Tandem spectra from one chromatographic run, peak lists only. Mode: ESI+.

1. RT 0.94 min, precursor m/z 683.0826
data <- data.frame(mz = c(167.021, 294.953, 343.956, 540.023, 541.000, 602.030, 621.896, 622.029, 622.962, 623.008, 623.048, 624.040, 625.047),
  rel_int = c(55, 45, 55, 86, 47, 74, 72, 1000, 40, 111, 103, 49, 38))

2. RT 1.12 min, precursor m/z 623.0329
data <- data.frame(mz = c(125.996, 269.937, 287.948, 289.944, 290.930, 291.938, 309.954, 311.947, 329.958, 331.955, 333.948, 349.962, 351.961, 352.947, 353.957, 373.964, 393.971, 395.968, 411.982, 413.976, 415.972, 455.988, 457.983, 475.994, 477.990, 478.986, 540.006, 541.010, 558.017, 559.019, 623.033),
  rel_int = c(37, 48, 42, 74, 36, 43, 33, 31, 39, 126, 43, 34, 91, 32, 38, 38, 244, 41, 32, 137, 141, 214, 55, 235, 376, 50, 1000, 126, 298, 38, 889))

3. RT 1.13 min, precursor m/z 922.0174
data <- data.frame(mz = c(255.097, 301.143, 644.014, 790.005, 922.016),
  rel_int = c(47, 73, 82, 46, 1000))

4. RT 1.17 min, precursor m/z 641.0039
data <- data.frame(mz = c(436.127, 463.952, 540.014, 561.055, 582.019, 601.901, 602.026, 603.022, 641.008),
  rel_int = c(97, 109, 134, 115, 97, 165, 1000, 164, 164))

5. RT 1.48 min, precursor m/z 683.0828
data <- data.frame(mz = c(172.975, 296.924, 415.994, 478.984, 539.993, 621.862, 622.030, 623.031),
  rel_int = c(41, 45, 42, 46, 108, 47, 1000, 209))

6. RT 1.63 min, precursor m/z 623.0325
data <- data.frame(mz = c(125.997, 245.940, 247.935, 248.981, 269.939, 287.948, 289.946, 290.928, 291.942, 309.954, 311.948, 329.959, 331.953, 333.954, 351.959, 353.955, 371.970, 373.964, 391.973, 393.971, 395.970, 413.976, 415.974, 416.961, 455.989, 457.984, 475.992, 477.989, 478.990, 540.006, 541.010, 558.020, 559.022, 623.033),
  rel_int = c(39, 35, 31, 38, 36, 39, 73, 57, 35, 33, 33, 38, 91, 44, 92, 58, 31, 42, 32, 237, 38, 149, 141, 34, 212, 63, 230, 391, 64, 1000, 122, 327, 31, 896))

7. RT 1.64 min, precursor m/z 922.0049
data <- data.frame(mz = c(164.969, 227.036, 301.132, 622.039, 773.944, 922.015),
  rel_int = c(61, 55, 131, 56, 56, 1000))

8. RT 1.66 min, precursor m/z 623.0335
data <- data.frame(mz = c(269.937, 287.948, 289.945, 290.928, 291.938, 309.951, 311.948, 329.958, 331.953, 333.952, 351.960, 352.949, 353.953, 373.960, 393.968, 395.968, 413.978, 415.971, 416.964, 455.986, 457.983, 475.995, 477.991, 478.986, 540.007, 541.009, 558.017, 559.021, 623.032),
  rel_int = c(41, 43, 65, 50, 36, 34, 43, 37, 125, 44, 91, 35, 48, 42, 203, 51, 146, 157, 39, 214, 65, 220, 392, 45, 1000, 124, 355, 41, 904))

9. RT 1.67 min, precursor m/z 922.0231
data <- data.frame(mz = c(318.974, 577.953, 789.988, 805.027, 922.018),
  rel_int = c(38, 39, 47, 40, 1000))

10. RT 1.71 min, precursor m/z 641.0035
data <- data.frame(mz = c(309.962, 316.944, 582.025, 602.027, 603.007, 641.003),
  rel_int = c(91, 80, 152, 1000, 149, 164))

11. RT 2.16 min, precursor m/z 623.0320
data <- data.frame(mz = c(125.996, 269.938, 274.934, 287.950, 289.945, 290.929, 291.940, 292.926, 329.957, 331.954, 333.951, 349.967, 351.959, 353.955, 373.970, 391.976, 393.970, 395.965, 411.985, 413.980, 415.974, 455.988, 457.984, 475.995, 477.990, 478.989, 494.003, 540.006, 541.009, 558.018, 559.017, 623.032),
  rel_int = c(42, 39, 31, 55, 74, 44, 47, 31, 53, 125, 42, 45, 90, 45, 47, 31, 248, 41, 37, 158, 123, 213, 64, 234, 404, 49, 32, 1000, 120, 365, 47, 821))

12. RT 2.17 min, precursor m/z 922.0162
data <- data.frame(mz = c(301.203, 643.981, 922.014),
  rel_int = c(49, 46, 1000))

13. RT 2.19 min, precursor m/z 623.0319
data <- data.frame(mz = c(125.996, 269.936, 287.946, 289.943, 290.933, 309.952, 331.955, 333.948, 351.961, 352.947, 353.956, 373.964, 393.971, 395.957, 413.978, 415.972, 455.989, 457.981, 475.992, 477.991, 478.986, 540.005, 541.007, 558.017, 559.022, 623.033),
  rel_int = c(35, 41, 43, 76, 50, 39, 119, 37, 86, 40, 49, 38, 214, 38, 139, 120, 210, 44, 228, 366, 39, 956, 125, 303, 41, 1000))

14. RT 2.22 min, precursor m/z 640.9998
data <- data.frame(mz = c(339.215, 582.029, 601.889, 602.028, 603.017, 641.007),
  rel_int = c(68, 101, 82, 1000, 218, 121))

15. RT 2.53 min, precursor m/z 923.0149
data <- data.frame(mz = c(301.071, 301.160, 302.080, 303.047, 303.081, 594.576, 594.655, 636.317, 923.010),
  rel_int = c(1000, 40, 217, 50, 93, 38, 40, 38, 161))

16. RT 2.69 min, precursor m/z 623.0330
data <- data.frame(mz = c(125.997, 245.939, 269.936, 287.949, 289.943, 290.928, 291.941, 311.952, 329.956, 331.954, 333.947, 351.960, 352.945, 353.959, 373.965, 393.971, 395.964, 411.980, 413.977, 415.972, 455.986, 457.984, 475.995, 477.988, 478.983, 540.005, 541.009, 558.017, 559.021, 623.031),
  rel_int = c(48, 37, 38, 42, 64, 50, 41, 38, 45, 140, 38, 95, 33, 53, 37, 223, 43, 41, 150, 141, 222, 67, 259, 395, 54, 994, 134, 354, 43, 1000))

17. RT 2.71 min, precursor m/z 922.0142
data <- data.frame(mz = c(276.149, 286.161, 301.073, 302.070, 303.062, 656.794, 677.988, 922.005),
  rel_int = c(52, 64, 543, 88, 127, 52, 68, 1000))

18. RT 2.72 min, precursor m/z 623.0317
data <- data.frame(mz = c(125.994, 269.939, 287.949, 289.943, 290.930, 291.940, 311.945, 329.957, 331.955, 333.949, 349.961, 351.960, 352.938, 353.952, 354.941, 373.962, 393.970, 395.963, 413.976, 415.972, 455.985, 457.980, 475.994, 477.989, 478.981, 540.005, 541.008, 558.017, 559.020, 623.030),
  rel_int = c(33, 32, 44, 77, 53, 41, 38, 43, 128, 47, 37, 78, 32, 62, 34, 43, 243, 48, 168, 139, 203, 77, 246, 411, 48, 1000, 126, 329, 47, 895))

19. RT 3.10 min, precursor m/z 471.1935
data <- data.frame(mz = c(113.026, 271.005, 318.374, 435.201, 471.191),
  rel_int = c(59, 53, 53, 107, 1000))

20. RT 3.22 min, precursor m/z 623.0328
data <- data.frame(mz = c(125.996, 269.936, 287.949, 289.942, 290.929, 291.940, 309.954, 329.962, 331.952, 333.948, 351.959, 352.946, 353.957, 373.965, 391.978, 393.970, 395.967, 413.976, 415.972, 455.989, 457.981, 475.994, 477.988, 478.985, 540.006, 541.007, 558.016, 559.020, 623.030),
  rel_int = c(38, 33, 37, 59, 41, 45, 39, 40, 102, 46, 92, 32, 38, 49, 34, 214, 48, 151, 151, 181, 62, 215, 374, 46, 1000, 113, 284, 34, 930))

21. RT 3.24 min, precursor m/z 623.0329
data <- data.frame(mz = c(269.937, 274.935, 287.947, 289.943, 290.929, 291.940, 309.953, 311.949, 329.960, 331.955, 333.946, 349.965, 351.959, 353.958, 371.962, 373.962, 393.970, 395.966, 411.986, 413.977, 415.972, 455.986, 457.983, 475.994, 476.998, 477.988, 478.993, 540.007, 541.010, 558.018, 559.017, 623.032),
  rel_int = c(53, 34, 35, 80, 51, 64, 36, 40, 50, 116, 36, 45, 92, 53, 35, 45, 240, 59, 32, 155, 131, 218, 65, 232, 32, 404, 53, 1000, 131, 351, 37, 904))

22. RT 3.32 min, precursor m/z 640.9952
data <- data.frame(mz = c(186.984, 306.161, 344.178, 413.257, 413.979, 518.002, 541.964, 602.020, 603.018, 604.027, 641.000),
  rel_int = c(103, 103, 96, 112, 92, 167, 105, 1000, 93, 104, 94))

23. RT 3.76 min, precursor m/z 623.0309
data <- data.frame(mz = c(204.976, 247.937, 269.937, 287.949, 289.945, 290.931, 309.951, 311.948, 329.957, 331.952, 333.954, 351.963, 353.962, 373.969, 393.970, 395.966, 413.976, 415.973, 455.988, 457.981, 475.993, 477.989, 478.978, 540.006, 541.009, 558.017, 559.020, 623.030),
  rel_int = c(38, 39, 43, 60, 82, 37, 39, 52, 46, 107, 43, 112, 40, 41, 240, 54, 140, 147, 229, 66, 246, 430, 47, 952, 127, 326, 40, 1000))

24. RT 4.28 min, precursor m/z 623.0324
data <- data.frame(mz = c(204.977, 269.937, 287.950, 289.944, 290.930, 291.939, 329.956, 331.954, 333.952, 351.957, 352.947, 353.956, 373.966, 391.978, 393.970, 395.965, 413.978, 415.974, 455.988, 457.984, 475.994, 477.989, 478.989, 540.006, 541.010, 558.018, 559.017, 623.032),
  rel_int = c(38, 35, 46, 76, 35, 41, 43, 121, 44, 83, 37, 57, 51, 40, 232, 49, 135, 138, 214, 69, 245, 392, 43, 999, 127, 347, 42, 1000))

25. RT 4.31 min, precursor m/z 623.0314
data <- data.frame(mz = c(125.997, 204.980, 247.933, 274.933, 287.951, 289.945, 290.926, 291.938, 329.959, 331.954, 333.949, 349.964, 351.960, 352.944, 353.950, 373.965, 391.973, 393.970, 395.967, 413.979, 415.971, 455.986, 457.979, 475.994, 477.988, 478.988, 540.005, 541.006, 558.016, 559.018, 623.032),
  rel_int = c(36, 34, 38, 45, 44, 84, 41, 54, 35, 120, 42, 34, 68, 36, 37, 38, 38, 231, 38, 140, 155, 191, 54, 221, 368, 48, 1000, 120, 331, 41, 865))

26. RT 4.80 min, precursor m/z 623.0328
data <- data.frame(mz = c(125.996, 269.935, 287.943, 289.944, 290.930, 291.936, 292.926, 329.957, 331.954, 333.951, 351.958, 352.944, 353.954, 373.965, 391.976, 393.971, 395.965, 413.977, 414.966, 415.972, 455.988, 457.984, 475.992, 476.994, 477.989, 478.987, 540.006, 541.010, 558.018, 559.022, 623.032),
  rel_int = c(46, 40, 41, 73, 39, 48, 36, 50, 139, 50, 89, 40, 70, 50, 42, 262, 43, 147, 33, 147, 208, 79, 281, 31, 384, 43, 1000, 127, 357, 39, 981))

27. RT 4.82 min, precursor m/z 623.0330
data <- data.frame(mz = c(125.997, 287.946, 289.947, 290.928, 291.933, 309.947, 329.962, 331.953, 333.947, 349.966, 351.961, 352.945, 353.958, 373.965, 393.971, 395.962, 413.978, 415.971, 455.987, 457.982, 475.993, 477.988, 478.984, 540.005, 541.009, 558.015, 559.021, 623.032),
  rel_int = c(34, 44, 66, 48, 34, 38, 47, 104, 40, 36, 86, 37, 43, 49, 227, 46, 139, 167, 199, 61, 261, 409, 46, 954, 124, 370, 47, 1000))

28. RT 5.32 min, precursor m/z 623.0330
data <- data.frame(mz = c(245.942, 287.951, 289.945, 290.925, 291.942, 309.952, 329.959, 331.953, 333.947, 349.966, 351.959, 353.954, 373.967, 391.972, 393.971, 395.969, 413.976, 414.966, 415.972, 455.987, 457.983, 475.992, 477.988, 478.981, 540.006, 541.009, 558.017, 559.023, 623.032),
  rel_int = c(39, 44, 62, 45, 36, 42, 41, 108, 47, 36, 74, 54, 43, 35, 200, 47, 122, 36, 148, 203, 71, 219, 364, 58, 1000, 116, 320, 42, 917))

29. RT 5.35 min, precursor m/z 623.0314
data <- data.frame(mz = c(245.939, 269.941, 287.949, 289.945, 290.924, 291.945, 309.953, 329.959, 331.952, 351.964, 353.958, 373.967, 391.984, 393.969, 395.963, 411.984, 413.977, 415.971, 455.986, 457.982, 475.993, 476.993, 477.990, 478.986, 540.006, 541.004, 558.018, 559.020, 623.033),
  rel_int = c(40, 40, 42, 67, 36, 39, 34, 41, 95, 95, 43, 33, 34, 206, 44, 32, 133, 130, 207, 76, 230, 32, 358, 47, 1000, 95, 328, 44, 956))

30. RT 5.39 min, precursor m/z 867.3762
data <- data.frame(mz = c(174.876, 213.012, 245.108, 437.200, 452.998, 453.167, 454.171, 455.173, 456.125, 456.161, 480.789, 513.139, 705.969),
  rel_int = c(24, 22, 38, 68, 23, 1000, 329, 106, 31, 23, 26, 25, 22))

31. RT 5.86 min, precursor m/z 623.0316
data <- data.frame(mz = c(125.997, 204.973, 245.940, 248.981, 269.940, 287.949, 289.942, 290.929, 291.939, 311.950, 331.956, 333.950, 351.963, 353.949, 354.944, 373.963, 393.969, 395.969, 411.982, 413.981, 414.966, 415.973, 455.987, 457.981, 475.995, 477.992, 478.984, 494.010, 540.007, 541.010, 558.021, 623.030),
  rel_int = c(32, 51, 33, 35, 52, 62, 72, 37, 39, 33, 124, 40, 67, 46, 33, 39, 248, 40, 39, 139, 35, 151, 201, 43, 229, 405, 51, 39, 1000, 88, 321, 936))

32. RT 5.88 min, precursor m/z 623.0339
data <- data.frame(mz = c(125.998, 269.939, 274.934, 289.940, 290.930, 291.942, 309.953, 311.952, 329.959, 331.954, 333.951, 351.956, 353.956, 373.967, 391.975, 393.969, 395.974, 413.978, 415.972, 416.963, 455.987, 457.986, 475.991, 477.989, 478.984, 495.999, 539.887, 540.005, 541.009, 558.015, 623.029),
  rel_int = c(34, 57, 32, 64, 63, 47, 44, 33, 35, 124, 51, 74, 80, 61, 50, 199, 39, 119, 106, 35, 217, 66, 197, 338, 45, 33, 36, 1000, 118, 324, 881))

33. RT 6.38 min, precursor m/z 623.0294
data <- data.frame(mz = c(125.999, 204.980, 247.935, 269.937, 274.937, 287.950, 289.943, 290.930, 291.935, 292.924, 329.959, 331.954, 333.944, 349.968, 351.962, 352.949, 353.961, 373.962, 391.974, 393.971, 395.964, 413.975, 415.974, 416.962, 455.987, 457.982, 475.994, 477.990, 478.984, 540.005, 541.009, 558.019, 559.016, 623.033),
  rel_int = c(36, 39, 32, 46, 36, 44, 67, 56, 51, 30, 38, 138, 42, 43, 79, 33, 59, 49, 39, 230, 32, 188, 155, 31, 189, 55, 232, 351, 55, 1000, 129, 344, 32, 877))

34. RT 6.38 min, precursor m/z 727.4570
data <- data.frame(mz = c(184.077, 473.218, 727.458),
  rel_int = c(61, 36, 1000))

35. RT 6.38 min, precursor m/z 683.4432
data <- data.frame(mz = c(184.080, 356.876, 441.347, 443.131, 487.267, 501.959, 599.152, 622.018, 623.024, 683.436),
  rel_int = c(65, 31, 32, 32, 40, 33, 42, 141, 41, 1000))

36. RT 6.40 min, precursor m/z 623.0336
data <- data.frame(mz = c(125.997, 204.979, 267.942, 287.947, 289.942, 290.925, 291.936, 292.924, 311.945, 331.953, 333.950, 349.965, 351.955, 352.943, 353.953, 371.963, 373.964, 393.971, 395.967, 411.980, 413.979, 414.965, 415.973, 455.934, 455.981, 456.985, 457.982, 475.997, 477.991, 478.995, 540.008, 541.013, 558.016, 559.026, 623.033),
  rel_int = c(39, 45, 31, 34, 73, 48, 50, 34, 32, 150, 47, 41, 75, 44, 60, 31, 49, 239, 41, 31, 152, 34, 144, 42, 186, 36, 56, 227, 394, 32, 1000, 125, 350, 40, 772))

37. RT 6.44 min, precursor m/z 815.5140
data <- data.frame(mz = c(111.015, 184.077, 185.078, 186.067, 416.026, 683.422, 815.515),
  rel_int = c(13, 281, 20, 13, 12, 18, 1000))

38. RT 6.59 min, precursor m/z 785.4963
data <- data.frame(mz = c(95.085, 184.075, 185.076, 785.499),
  rel_int = c(27, 1000, 78, 182))

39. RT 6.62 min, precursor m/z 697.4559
data <- data.frame(mz = c(114.072, 176.061, 378.786, 697.448),
  rel_int = c(37, 38, 46, 1000))

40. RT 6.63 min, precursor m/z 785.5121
data <- data.frame(mz = c(97.112, 146.988, 184.075, 185.084, 186.087, 202.096, 371.112, 785.514),
  rel_int = c(25, 60, 1000, 62, 20, 20, 27, 218))

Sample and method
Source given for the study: animalia
Acquired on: maXis
Preparation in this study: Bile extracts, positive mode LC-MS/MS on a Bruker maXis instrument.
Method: positive mode LC-MS/MS, maXis
Material: bile
Title: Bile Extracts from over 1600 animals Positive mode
